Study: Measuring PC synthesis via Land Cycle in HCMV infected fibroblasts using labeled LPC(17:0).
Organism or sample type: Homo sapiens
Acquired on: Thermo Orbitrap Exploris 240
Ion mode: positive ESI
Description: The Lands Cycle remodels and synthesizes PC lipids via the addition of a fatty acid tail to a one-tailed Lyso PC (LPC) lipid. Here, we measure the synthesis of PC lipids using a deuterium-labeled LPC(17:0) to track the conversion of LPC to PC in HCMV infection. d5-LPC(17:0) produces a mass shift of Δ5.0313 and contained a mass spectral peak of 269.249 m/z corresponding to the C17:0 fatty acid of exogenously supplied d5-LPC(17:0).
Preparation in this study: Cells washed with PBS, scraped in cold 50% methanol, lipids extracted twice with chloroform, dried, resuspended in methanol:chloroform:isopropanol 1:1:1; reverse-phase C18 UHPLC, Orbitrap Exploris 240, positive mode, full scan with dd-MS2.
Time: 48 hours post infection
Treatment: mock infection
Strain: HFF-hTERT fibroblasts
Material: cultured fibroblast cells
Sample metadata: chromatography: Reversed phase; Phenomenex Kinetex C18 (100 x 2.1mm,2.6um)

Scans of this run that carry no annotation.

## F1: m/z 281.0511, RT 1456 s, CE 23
strong (>30%): 281.051 110.019 95.118

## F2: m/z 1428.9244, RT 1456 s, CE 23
strong (>30%): 202.089 209.125 496.480 1130.937 1221.954 935.738 566.188 1424.387 410.959 690.433 445.820 332.881 211.839 241.839

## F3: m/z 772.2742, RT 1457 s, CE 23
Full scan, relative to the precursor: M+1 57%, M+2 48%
strong (>30%): 265.074 97.916 80.948 313.689 346.898 132.977 387.697 175.866 90.977 322.995

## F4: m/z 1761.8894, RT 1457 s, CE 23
strong (>30%): 1639.327 858.309 742.765 638.159 337.885 237.292 249.535 210.810

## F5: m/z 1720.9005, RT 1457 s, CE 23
strong (>30%): 1208.707 1432.552 653.022

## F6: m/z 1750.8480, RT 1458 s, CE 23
strong (>30%): 672.088 994.901 796.236 1685.040 542.438 549.989 250.968 192.338 349.492 171.647 931.834

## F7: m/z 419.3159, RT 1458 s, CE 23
strong (>30%): 350.892 73.057 376.089 73.964 286.929 161.845 102.131 69.965 88.978 160.130 147.857

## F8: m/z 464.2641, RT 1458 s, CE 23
strong (>30%): 138.043 286.952 251.983 60.920 307.777

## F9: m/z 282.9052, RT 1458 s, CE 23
strong (>30%): 75.907 60.060 222.138

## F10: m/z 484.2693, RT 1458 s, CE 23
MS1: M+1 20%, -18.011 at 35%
strong (>30%): 484.273 359.665 167.956 149.914 455.299 423.873 55.957 254.280

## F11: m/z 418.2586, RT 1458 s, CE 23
strong (>30%): 202.089 220.936 382.184 368.674 411.053 167.210 191.141 88.978 129.962

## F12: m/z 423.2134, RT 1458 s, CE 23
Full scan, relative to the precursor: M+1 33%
strong (>30%): 423.214
medium (5-30%): 124.951 246.877 203.183 154.880
